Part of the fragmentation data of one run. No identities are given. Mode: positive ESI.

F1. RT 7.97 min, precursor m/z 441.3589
{87.0454, 53}, {95.0502, 63}, {95.0842, 81}, {135.0955, 41}, {140.0620, 56}, {149.1295, 54}, {151.1471, 46}, {162.9047, 61}, {176.1506, 46}, {201.1154, 46}, {207.1024, 61}, {225.1743, 53}, {227.1066, 51}, {239.1420, 56}, {262.1898, 41}, {311.3057, 41}, {323.2336, 51}, {345.0786, 41}, {402.4012, 56}, {439.1942, 49}, {439.3666, 100}, {439.5045, 73}

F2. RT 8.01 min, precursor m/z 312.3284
{88.0756, 16}, {121.0601, 8}, {123.1143, 7}, {129.1248, 6}, {133.1050, 10}, {137.0969, 4}, {149.1290, 4}, {163.1456, 7}, {207.1727, 5}, {235.0687, 8}, {250.0966, 7}, {270.2818, 13}, {272.2266, 8}, {309.6622, 6}, {310.3101, 4}, {312.3278, 100}

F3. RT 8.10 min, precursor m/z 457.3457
{86.0947, 8}, {128.1087, 7}, {140.1067, 7}, {144.0984, 11}, {172.0793, 19}, {175.1531, 11}, {186.1220, 11}, {230.1028, 9}, {231.2048, 8}, {241.2063, 10}, {253.2797, 8}, {280.2650, 8}, {281.2188, 17}, {298.2555, 39}, {299.2556, 9}, {312.2733, 9}, {335.2875, 6}, {355.3411, 8}, {367.1788, 12}, {411.3538, 10}, {455.3990, 9}, {457.3457, 100}

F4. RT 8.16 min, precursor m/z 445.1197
{109.1108, 10}, {117.0676, 9}, {121.0651, 10}, {147.1193, 7}, {149.0394, 8}, {149.0982, 12}, {165.0612, 13}, {165.0900, 100}, {167.0569, 19}, {181.0847, 8}, {194.0917, 10}, {205.1246, 12}, {263.2726, 8}, {342.2429, 9}, {359.0345, 16}, {360.0294, 8}, {371.3294, 9}, {398.3578, 8}, {412.2212, 8}, {427.3583, 20}, {428.3575, 13}, {429.0932, 31}

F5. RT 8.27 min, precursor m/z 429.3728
{81.0681, 8}, {85.0997, 7}, {117.0704, 6}, {149.0931, 12}, {150.0923, 8}, {151.0767, 7}, {164.0825, 9}, {165.0909, 41}, {167.0966, 8}, {171.1203, 8}, {173.1358, 6}, {175.1217, 8}, {189.1264, 7}, {193.1208, 7}, {201.1094, 7}, {275.1989, 8}, {303.2392, 7}, {304.2767, 6}, {411.3294, 7}, {411.3770, 7}, {427.2938, 32}, {429.3763, 100}

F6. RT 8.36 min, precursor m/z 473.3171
{98.9805, 8}, {133.0852, 4}, {136.0977, 4}, {155.0241, 4}, {171.1335, 5}, {173.0363, 4}, {204.1009, 5}, {249.0654, 57}, {250.0693, 8}, {305.1313, 62}, {306.1301, 4}, {312.2601, 5}, {352.2541, 3}, {361.1927, 95}, {362.1977, 26}, {363.2041, 5}, {417.2549, 54}, {418.2512, 9}, {441.3315, 3}, {470.3658, 4}, {471.3352, 19}, {473.3199, 100}

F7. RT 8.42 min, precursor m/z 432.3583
{80.9716, 7}, {98.9839, 100}, {109.1028, 12}, {135.0786, 8}, {151.0772, 20}, {152.0825, 10}, {164.0769, 14}, {191.1066, 37}, {192.2036, 7}, {197.0053, 8}, {213.0032, 23}, {215.9971, 8}, {216.9978, 10}, {229.0043, 12}, {244.1414, 9}, {263.0104, 7}, {267.1766, 12}, {359.8963, 10}, {371.3710, 7}, {393.3701, 8}, {430.3760, 9}, {432.3549, 22}

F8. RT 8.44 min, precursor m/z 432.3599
{98.9835, 100}, {109.1016, 9}, {112.8596, 5}, {116.9962, 6}, {151.0723, 11}, {165.0897, 15}, {165.1712, 4}, {175.1110, 5}, {177.0942, 5}, {191.1063, 30}, {192.0932, 4}, {203.1017, 6}, {207.1371, 5}, {229.0043, 12}, {281.1051, 7}, {304.2345, 5}, {348.4309, 5}, {366.9984, 5}, {414.3465, 6}, {429.3656, 6}, {430.3815, 20}, {432.3593, 35}

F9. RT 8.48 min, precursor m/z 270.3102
{121.1020, 64}, {123.1135, 72}, {130.0754, 72}, {148.0804, 85}, {189.1175, 69}, {203.0319, 87}, {215.0409, 100}

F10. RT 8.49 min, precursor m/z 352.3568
{81.0706, 6}, {125.9887, 6}, {151.1433, 5}, {162.1349, 9}, {209.9373, 7}, {280.8018, 11}, {307.2622, 10}, {310.3401, 5}, {317.2292, 11}, {324.9124, 9}, {350.2461, 7}, {352.3586, 100}

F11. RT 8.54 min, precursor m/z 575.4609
{95.0850, 4}, {123.1165, 4}, {131.0849, 4}, {265.2158, 5}, {277.2174, 4}, {279.2315, 10}, {289.2172, 4}, {387.3269, 4}, {441.3333, 6}, {459.3444, 9}, {475.3773, 20}, {476.3802, 7}, {521.4341, 6}, {539.4443, 11}, {540.4466, 4}, {555.4438, 9}, {557.4562, 100}, {558.4611, 45}, {559.4703, 18}, {560.4734, 4}, {573.4545, 9}, {575.4662, 20}

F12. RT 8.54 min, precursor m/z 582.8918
{115.1080, 39}, {117.0952, 53}, {133.0949, 37}, {173.1597, 36}, {185.1342, 100}, {186.1253, 28}, {193.1436, 26}, {214.1552, 50}, {231.1928, 73}, {243.1718, 50}, {264.2441, 26}, {296.1450, 26}, {301.2185, 38}, {526.1724, 29}, {561.4832, 86}, {562.4966, 84}, {571.4194, 41}, {576.9440, 31}, {579.3557, 28}, {579.4373, 54}, {579.4797, 38}, {580.4451, 42}

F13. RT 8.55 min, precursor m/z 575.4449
{145.1000, 4}, {175.1484, 3}, {265.2134, 6}, {279.2320, 11}, {403.3570, 6}, {439.3611, 6}, {441.3361, 6}, {457.3611, 4}, {459.3469, 11}, {460.3535, 4}, {473.3607, 4}, {475.3781, 19}, {476.3799, 7}, {521.4354, 7}, {539.4460, 9}, {540.4516, 4}, {555.4380, 9}, {556.4420, 4}, {557.4570, 100}, {558.4597, 44}, {559.4718, 17}, {573.4492, 7}

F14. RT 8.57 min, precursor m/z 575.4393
{95.0839, 4}, {119.0841, 6}, {131.0831, 5}, {161.1304, 4}, {173.1324, 4}, {175.1477, 6}, {265.2152, 6}, {279.2319, 12}, {291.2305, 5}, {403.3570, 4}, {423.3257, 4}, {459.3486, 8}, {475.3756, 14}, {521.4365, 6}, {539.4456, 8}, {540.4521, 4}, {555.4376, 4}, {557.4570, 100}, {558.4608, 36}, {559.4709, 11}, {560.4695, 5}, {573.4515, 4}

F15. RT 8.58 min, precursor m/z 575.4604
{119.0856, 6}, {131.0839, 4}, {133.1025, 4}, {161.1309, 5}, {175.1480, 6}, {265.2163, 9}, {279.2323, 9}, {291.2330, 6}, {403.3565, 7}, {439.3588, 4}, {459.3492, 4}, {475.3768, 15}, {476.3845, 5}, {521.4360, 5}, {539.4453, 10}, {540.4520, 4}, {555.4423, 5}, {557.4572, 100}, {558.4587, 34}, {559.4679, 16}, {573.4479, 5}, {575.4672, 14}

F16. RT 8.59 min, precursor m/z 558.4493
{95.0863, 24}, {115.1108, 100}, {117.0891, 83}, {119.0867, 62}, {123.1136, 28}, {125.0966, 31}, {143.0835, 33}, {173.1507, 30}, {175.1332, 81}, {199.1491, 38}, {233.1720, 39}, {237.1827, 26}, {265.2084, 26}, {289.2143, 24}, {305.2431, 36}, {317.2540, 33}, {367.2636, 34}, {521.4250, 39}, {522.4482, 30}, {539.4525, 43}, {541.4567, 35}, {555.4230, 31}

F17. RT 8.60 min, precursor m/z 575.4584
{81.0682, 4}, {109.1010, 4}, {119.0850, 5}, {121.1008, 4}, {161.1330, 5}, {175.1492, 4}, {201.1633, 4}, {265.2174, 8}, {279.2327, 12}, {291.2341, 4}, {403.3570, 9}, {439.3565, 5}, {459.3473, 4}, {475.3776, 18}, {476.3800, 6}, {521.4393, 4}, {539.4457, 7}, {557.4562, 100}, {558.4602, 32}, {559.4704, 28}, {560.4749, 5}, {573.4536, 4}

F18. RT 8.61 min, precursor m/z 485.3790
{116.0527, 7}, {117.0950, 7}, {140.1095, 8}, {147.1190, 6}, {214.1144, 7}, {245.0708, 7}, {258.2596, 6}, {263.0869, 12}, {292.3053, 7}, {301.2930, 7}, {313.2695, 12}, {319.1461, 10}, {323.1355, 8}, {326.2847, 34}, {328.2902, 6}, {350.1799, 7}, {375.2129, 15}, {377.1962, 6}, {431.2791, 9}, {468.3562, 7}, {483.3808, 10}, {485.3785, 100}

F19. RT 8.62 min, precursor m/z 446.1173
{83.0873, 26}, {85.0658, 22}, {89.0591, 21}, {131.0822, 24}, {149.0469, 71}, {167.0468, 30}, {181.0491, 22}, {197.9729, 41}, {205.2000, 25}, {231.1427, 38}, {305.2851, 24}, {318.9497, 31}, {339.7760, 34}, {359.0019, 25}, {359.0313, 100}, {360.0425, 38}, {369.2279, 24}, {427.3981, 31}, {431.0968, 25}, {443.2896, 22}, {443.3382, 48}, {444.3956, 25}

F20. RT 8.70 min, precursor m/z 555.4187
{99.0833, 59}, {116.0741, 46}, {128.0788, 46}, {141.0938, 55}, {162.1346, 69}, {175.1417, 98}, {185.1300, 67}, {201.1623, 49}, {232.9993, 53}, {273.2588, 64}, {277.2157, 53}, {280.2698, 94}, {293.1646, 73}, {375.3606, 43}, {401.3456, 58}, {421.3599, 46}, {455.3698, 45}, {521.4471, 48}, {539.4378, 52}, {552.5053, 55}, {553.4178, 100}, {553.8625, 63}

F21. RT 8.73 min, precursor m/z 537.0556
{81.0310, 6}, {87.0425, 9}, {117.0929, 16}, {127.0757, 7}, {146.1130, 7}, {175.1313, 25}, {186.1259, 21}, {215.1078, 6}, {257.1400, 9}, {259.2313, 7}, {261.2599, 7}, {282.2787, 100}, {283.2841, 11}, {297.0865, 14}, {299.2996, 9}, {327.1650, 7}, {327.1943, 9}, {360.2570, 7}, {376.2047, 8}, {389.2617, 7}, {517.2784, 8}, {534.5543, 7}

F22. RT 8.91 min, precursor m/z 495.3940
{98.9832, 100}, {116.9940, 4}, {153.0036, 4}, {153.1673, 4}, {173.1230, 3}, {193.2011, 4}, {203.1308, 7}, {257.1920, 4}, {267.1723, 21}, {373.1523, 4}, {375.2702, 6}, {429.3700, 3}, {435.3565, 20}, {436.3609, 11}

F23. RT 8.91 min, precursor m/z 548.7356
{96.0385, 11}, {108.0858, 28}, {117.0879, 100}, {118.0932, 14}, {125.0979, 8}, {137.1051, 11}, {161.0921, 11}, {175.1351, 78}, {200.1350, 9}, {204.1557, 21}, {231.1633, 9}, {233.1761, 46}, {282.2836, 11}, {291.2155, 14}, {349.2402, 10}, {499.4606, 9}, {502.1758, 11}, {508.2683, 10}, {515.2528, 9}, {530.3624, 10}, {545.5438, 10}, {546.4778, 8}

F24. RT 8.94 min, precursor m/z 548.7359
{87.0497, 8}, {108.0850, 21}, {115.0697, 10}, {117.0905, 100}, {137.0596, 8}, {137.1078, 22}, {146.0886, 7}, {146.1168, 8}, {147.1163, 10}, {173.1290, 8}, {175.1327, 23}, {204.1524, 8}, {232.2168, 6}, {233.1734, 25}, {264.2706, 7}, {265.1721, 8}, {279.2383, 7}, {293.1718, 6}, {356.4201, 7}, {545.4297, 7}, {545.5509, 6}, {547.0416, 7}

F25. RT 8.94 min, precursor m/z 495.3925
{98.9831, 100}, {116.9940, 13}, {267.1712, 22}, {435.3590, 26}, {436.3616, 6}, {493.2438, 3}

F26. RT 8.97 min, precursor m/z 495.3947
{98.9827, 100}, {100.9879, 6}, {116.9946, 6}, {177.1093, 3}, {267.1716, 29}, {268.1740, 3}, {435.3594, 24}, {436.3582, 9}, {457.3353, 6}

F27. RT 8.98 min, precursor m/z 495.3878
{98.9831, 100}, {116.9950, 7}, {267.1751, 10}, {268.1690, 4}, {285.1814, 4}, {435.3601, 18}, {436.3611, 15}, {457.3395, 5}

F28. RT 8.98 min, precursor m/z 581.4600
{117.0915, 11}, {137.1390, 12}, {147.1142, 17}, {165.1274, 18}, {173.1183, 21}, {175.1382, 17}, {226.1678, 12}, {233.1739, 17}, {279.2309, 23}, {280.2652, 16}, {283.2840, 12}, {305.2481, 15}, {308.2927, 12}, {506.2892, 12}, {535.5252, 11}, {543.4829, 16}, {560.4734, 65}, {561.4854, 48}, {562.4808, 18}, {579.4308, 23}, {579.4816, 11}, {581.4547, 100}

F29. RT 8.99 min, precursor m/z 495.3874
{85.1011, 5}, {98.9833, 100}, {116.9920, 12}, {120.0880, 4}, {123.0434, 3}, {169.1875, 3}, {267.1740, 23}, {268.1701, 6}, {278.2845, 5}, {435.3628, 39}, {492.3693, 4}, {493.2218, 4}

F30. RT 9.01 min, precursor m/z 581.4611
{117.0912, 11}, {156.1031, 9}, {175.1320, 30}, {186.1219, 14}, {234.1548, 9}, {279.2324, 11}, {280.2447, 12}, {282.2726, 17}, {299.3101, 12}, {306.2528, 9}, {330.2062, 9}, {409.2744, 10}, {535.5177, 13}, {560.4733, 68}, {561.4784, 47}, {563.4919, 11}, {578.4860, 12}, {578.6335, 10}, {579.3561, 12}, {579.5168, 9}, {579.5562, 11}, {581.4556, 100}

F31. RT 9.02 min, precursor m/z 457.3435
{95.0840, 10}, {100.9859, 7}, {109.1064, 9}, {124.0415, 9}, {129.0831, 8}, {132.1005, 7}, {177.1247, 10}, {187.0293, 8}, {234.1981, 6}, {271.3274, 9}, {357.2885, 7}, {370.2173, 7}, {404.2051, 6}, {413.2533, 7}, {441.3759, 7}, {454.4265, 14}, {455.0737, 11}, {455.3495, 12}, {457.3423, 100}

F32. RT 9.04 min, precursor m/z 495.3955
{81.0685, 3}, {85.1022, 4}, {98.9836, 100}, {169.1920, 4}, {267.1342, 4}, {267.1704, 21}, {268.1706, 5}, {435.3652, 16}, {436.3674, 6}, {457.3378, 6}, {492.4002, 5}, {493.2153, 4}, {493.4474, 3}, {493.5510, 4}, {495.3979, 3}

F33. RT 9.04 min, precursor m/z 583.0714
{81.0296, 18}, {117.0910, 31}, {131.0312, 10}, {141.0729, 10}, {164.0832, 11}, {228.8198, 11}, {233.1753, 13}, {259.2401, 11}, {279.2004, 21}, {282.2787, 26}, {299.1385, 14}, {302.2162, 21}, {324.2869, 15}, {342.3124, 12}, {347.1584, 11}, {380.2468, 13}, {410.2669, 13}, {507.4583, 12}, {564.5709, 19}, {573.8998, 12}, {581.2905, 11}, {581.4554, 100}

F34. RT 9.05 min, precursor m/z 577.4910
{101.0953, 6}, {109.1010, 6}, {111.1174, 6}, {115.0766, 6}, {117.0902, 25}, {175.1327, 16}, {186.1228, 8}, {279.2350, 9}, {293.2474, 6}, {389.3452, 7}, {405.3692, 8}, {461.3586, 7}, {463.3778, 7}, {524.4634, 6}, {541.4579, 9}, {557.4576, 10}, {559.4731, 100}, {560.4785, 33}, {561.4819, 10}, {575.4097, 10}, {575.4663, 7}, {577.4834, 32}

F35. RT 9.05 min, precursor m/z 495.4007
{98.9835, 100}, {99.1133, 4}, {116.9933, 21}, {117.0913, 4}, {183.2136, 4}, {264.3252, 4}, {267.1700, 8}, {268.1767, 5}, {283.1020, 4}, {285.1856, 4}, {311.8141, 3}, {347.3357, 3}, {435.3653, 17}, {436.3610, 6}, {436.3823, 5}, {457.3391, 8}, {493.2338, 3}

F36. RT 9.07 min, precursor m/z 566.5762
{117.0905, 6}, {175.1339, 4}, {281.2961, 15}, {282.2792, 92}, {283.2859, 18}, {299.3055, 26}, {309.3244, 12}, {310.3105, 100}, {311.3133, 24}, {312.3216, 3}, {327.3366, 13}, {566.5713, 37}

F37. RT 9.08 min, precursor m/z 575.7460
{81.0315, 9}, {117.0898, 37}, {171.1200, 9}, {175.1337, 19}, {186.1214, 18}, {199.1539, 9}, {215.1430, 10}, {233.1719, 17}, {244.1654, 10}, {263.2381, 12}, {431.3537, 9}, {449.3663, 15}, {463.3786, 13}, {523.4584, 13}, {541.4538, 14}, {557.4601, 9}, {559.4757, 100}, {560.4743, 41}, {561.4877, 8}, {572.4724, 23}, {573.4577, 10}, {573.4885, 12}

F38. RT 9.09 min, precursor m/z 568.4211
{117.0914, 8}, {175.1347, 7}, {281.2961, 18}, {282.2791, 100}, {283.2843, 24}, {284.2854, 5}, {299.3070, 28}, {300.3094, 4}, {309.3260, 19}, {310.3106, 81}, {311.3141, 24}, {327.3360, 18}, {328.3360, 6}, {565.4935, 4}, {565.5676, 94}, {566.5721, 59}

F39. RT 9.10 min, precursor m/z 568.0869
{117.0908, 9}, {175.1320, 6}, {281.2955, 15}, {282.2790, 100}, {283.2841, 15}, {299.3094, 19}, {300.3113, 8}, {309.3274, 12}, {310.3118, 85}, {311.3139, 16}, {327.3390, 16}, {565.5676, 80}, {566.5715, 39}

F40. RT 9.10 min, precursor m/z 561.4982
{87.0453, 3}, {95.0824, 4}, {124.0868, 24}, {157.1032, 3}, {163.1150, 5}, {201.1631, 4}, {281.2937, 16}, {282.2791, 100}, {299.3080, 10}, {309.3262, 22}, {310.3122, 98}, {311.3167, 9}, {321.2854, 5}, {327.3344, 18}, {335.2939, 4}, {419.3804, 4}, {503.3321, 4}, {543.4790, 6}, {558.4556, 11}, {559.3828, 27}, {559.4733, 39}, {559.8773, 4}

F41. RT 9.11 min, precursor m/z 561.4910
{124.0849, 18}, {147.1179, 4}, {259.2034, 5}, {263.1981, 4}, {277.2123, 5}, {281.2973, 12}, {282.2776, 78}, {283.2834, 9}, {299.3063, 20}, {309.3215, 9}, {310.3099, 100}, {311.3161, 13}, {327.3357, 11}, {391.1986, 4}, {503.3305, 7}, {543.4730, 8}, {544.4797, 4}, {558.3655, 5}, {558.4744, 7}, {559.3826, 28}, {559.4742, 40}, {561.4831, 41}

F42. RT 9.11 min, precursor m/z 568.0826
{117.0907, 12}, {175.1317, 7}, {204.1552, 3}, {233.1762, 4}, {281.2983, 13}, {282.2803, 93}, {283.2829, 19}, {284.2855, 4}, {299.3072, 17}, {300.3082, 3}, {309.3272, 14}, {310.3110, 100}, {311.3148, 16}, {327.3355, 21}, {328.3417, 6}, {565.5671, 81}, {566.5685, 32}

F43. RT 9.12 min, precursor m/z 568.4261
{117.0900, 9}, {146.1110, 3}, {175.1319, 10}, {233.1731, 7}, {281.2970, 13}, {282.2787, 57}, {283.2831, 17}, {299.3059, 17}, {309.3254, 10}, {310.3107, 54}, {311.3144, 15}, {312.3237, 4}, {327.3371, 19}, {565.5672, 100}, {566.5685, 48}

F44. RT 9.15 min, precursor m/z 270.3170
{99.1164, 5}, {136.1153, 5}, {227.2601, 5}, {270.3180, 100}

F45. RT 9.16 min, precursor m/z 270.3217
{85.0630, 100}, {200.1101, 65}, {253.1747, 62}

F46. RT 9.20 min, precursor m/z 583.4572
{81.0301, 14}, {101.0991, 12}, {117.0900, 19}, {119.0855, 11}, {175.1299, 22}, {176.1373, 21}, {194.1042, 8}, {233.1776, 13}, {244.1672, 11}, {253.1860, 10}, {322.2086, 9}, {331.2082, 10}, {337.9164, 9}, {339.2849, 9}, {349.1981, 11}, {389.2532, 9}, {455.3521, 8}, {460.2864, 9}, {562.5171, 14}, {580.6092, 11}, {581.4468, 28}, {583.4543, 100}

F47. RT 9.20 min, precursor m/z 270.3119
{85.0984, 100}, {111.1144, 49}, {158.1548, 47}, {227.1222, 49}

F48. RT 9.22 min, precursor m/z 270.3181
{255.0686, 7}, {270.3148, 100}

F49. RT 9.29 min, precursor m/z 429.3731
{85.0992, 8}, {96.0866, 7}, {151.0772, 17}, {159.0837, 7}, {163.1129, 8}, {164.0900, 10}, {165.0949, 22}, {174.0649, 10}, {175.0685, 8}, {177.1013, 6}, {179.1113, 13}, {193.0825, 7}, {203.1064, 7}, {205.1231, 9}, {207.0982, 7}, {229.1354, 7}, {247.1679, 14}, {281.1244, 8}, {426.3843, 7}, {427.1973, 9}, {427.3044, 100}, {429.3742, 62}

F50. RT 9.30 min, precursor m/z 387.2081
{149.1342, 18}, {225.0350, 13}, {290.1611, 15}, {295.0364, 9}, {327.1988, 15}, {341.2004, 34}, {368.1307, 10}, {384.2848, 13}, {385.1948, 15}, {385.2561, 100}, {385.2979, 21}

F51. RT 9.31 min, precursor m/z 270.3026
{85.1006, 78}, {142.1128, 94}, {149.1070, 100}, {166.1199, 63}, {172.0893, 63}, {211.1140, 97}, {251.1775, 50}

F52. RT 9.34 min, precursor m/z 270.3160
{84.8891, 5}, {99.0894, 6}, {113.1329, 4}, {125.0977, 7}, {164.0979, 5}, {226.2473, 4}, {230.0936, 4}, {270.3167, 100}

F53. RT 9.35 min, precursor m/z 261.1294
{96.0788, 6}, {175.0654, 14}, {176.0453, 4}, {188.0700, 10}, {200.9098, 7}, {231.0279, 13}, {232.2612, 6}, {261.1311, 100}

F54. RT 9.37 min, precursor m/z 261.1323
{93.0570, 6}, {130.0683, 6}, {162.0534, 7}, {175.0627, 24}, {244.1712, 8}, {259.2719, 6}, {261.1296, 100}

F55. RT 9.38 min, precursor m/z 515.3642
{97.1025, 9}, {98.9827, 8}, {181.1178, 5}, {215.1672, 4}, {220.1438, 8}, {234.8001, 4}, {251.0444, 7}, {264.2772, 7}, {267.1813, 5}, {274.2681, 4}, {288.2857, 4}, {349.1888, 5}, {361.3945, 7}, {452.2896, 4}, {469.3279, 11}, {512.4044, 15}, {512.5041, 11}, {513.2120, 4}, {513.2588, 5}, {513.3481, 6}, {513.3849, 6}, {515.3571, 100}

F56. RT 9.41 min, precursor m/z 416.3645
{87.0435, 5}, {107.0867, 5}, {119.0834, 4}, {122.0722, 5}, {135.0788, 6}, {150.0705, 5}, {151.0749, 78}, {152.0803, 9}, {173.0900, 7}, {191.0919, 6}, {191.1083, 5}, {205.1210, 7}, {232.1474, 5}, {234.1537, 4}, {317.2520, 6}, {335.2948, 5}, {361.3017, 5}, {388.0497, 6}, {397.3466, 5}, {414.2218, 5}, {414.3735, 5}, {416.3654, 100}

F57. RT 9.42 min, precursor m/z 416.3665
{95.0873, 2}, {105.0418, 2}, {109.1020, 2}, {119.0777, 2}, {121.0625, 2}, {121.1003, 3}, {123.0826, 3}, {123.1131, 4}, {150.0658, 7}, {151.0738, 36}, {152.0800, 12}, {163.1092, 3}, {164.0830, 2}, {177.0879, 4}, {190.1237, 2}, {191.1045, 8}, {205.1197, 4}, {373.3031, 2}, {397.2723, 2}, {413.3690, 2}, {414.3487, 2}, {416.3659, 100}

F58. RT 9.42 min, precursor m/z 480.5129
{87.0422, 10}, {98.9846, 6}, {100.9717, 7}, {109.0979, 6}, {170.1081, 6}, {222.8157, 6}, {228.2388, 9}, {231.0253, 8}, {235.2901, 9}, {285.1785, 7}, {296.2657, 7}, {299.2833, 4}, {321.0648, 5}, {407.3651, 5}, {421.3443, 4}, {435.3608, 5}, {436.3526, 4}, {437.3778, 7}, {463.3026, 6}, {477.4078, 5}, {478.8846, 5}, {480.5191, 100}

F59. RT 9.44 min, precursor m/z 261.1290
{173.0807, 4}, {174.0577, 5}, {188.0698, 12}, {189.0763, 8}, {213.9565, 8}, {261.1302, 100}

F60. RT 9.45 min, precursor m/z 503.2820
{84.0902, 6}, {137.9637, 7}, {138.0898, 5}, {201.1626, 8}, {219.1376, 13}, {249.1779, 6}, {262.2520, 5}, {335.2365, 6}, {388.3798, 8}, {390.2716, 4}, {411.2754, 8}, {445.2651, 5}, {457.2656, 14}, {458.2795, 5}, {475.2981, 5}, {485.3393, 7}, {500.4543, 4}, {501.3577, 11}, {503.2825, 100}

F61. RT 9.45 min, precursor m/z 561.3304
{83.0991, 7}, {124.0854, 33}, {131.0819, 12}, {252.2649, 9}, {263.2013, 11}, {264.2749, 14}, {265.2742, 8}, {266.2833, 11}, {281.2975, 10}, {282.2799, 17}, {300.2542, 8}, {307.2606, 8}, {309.3293, 12}, {310.3113, 26}, {327.2584, 9}, {345.3352, 7}, {445.4188, 8}, {540.5334, 12}, {558.5338, 11}, {559.3807, 100}, {559.4739, 45}, {561.3260, 37}

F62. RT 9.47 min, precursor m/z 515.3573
{87.0422, 9}, {135.0405, 9}, {230.2501, 10}, {239.2592, 7}, {256.2571, 8}, {262.2561, 8}, {279.2379, 7}, {284.2558, 7}, {289.1579, 5}, {294.2445, 10}, {295.0814, 9}, {370.3278, 7}, {375.2876, 7}, {401.3406, 11}, {467.3596, 7}, {494.5042, 7}, {495.4232, 6}, {498.2984, 7}, {512.3487, 6}, {512.5045, 17}, {513.4990, 10}, {515.3552, 100}

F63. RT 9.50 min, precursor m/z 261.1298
{147.0697, 7}, {175.0611, 4}, {186.0555, 5}, {190.0954, 7}, {243.1006, 4}, {261.1310, 100}

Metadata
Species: Homo sapiens
Acquired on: maXis impact HD
Preparation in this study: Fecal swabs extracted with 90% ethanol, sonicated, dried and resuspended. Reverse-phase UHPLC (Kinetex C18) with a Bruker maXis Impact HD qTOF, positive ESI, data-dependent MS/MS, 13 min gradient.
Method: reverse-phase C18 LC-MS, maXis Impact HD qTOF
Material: stool (fecal swab)
Extract: 90% ethanol-water
Title: American Gut Phase 1 - Metabolomics
Keywords: human, stool, fecal, metabolome
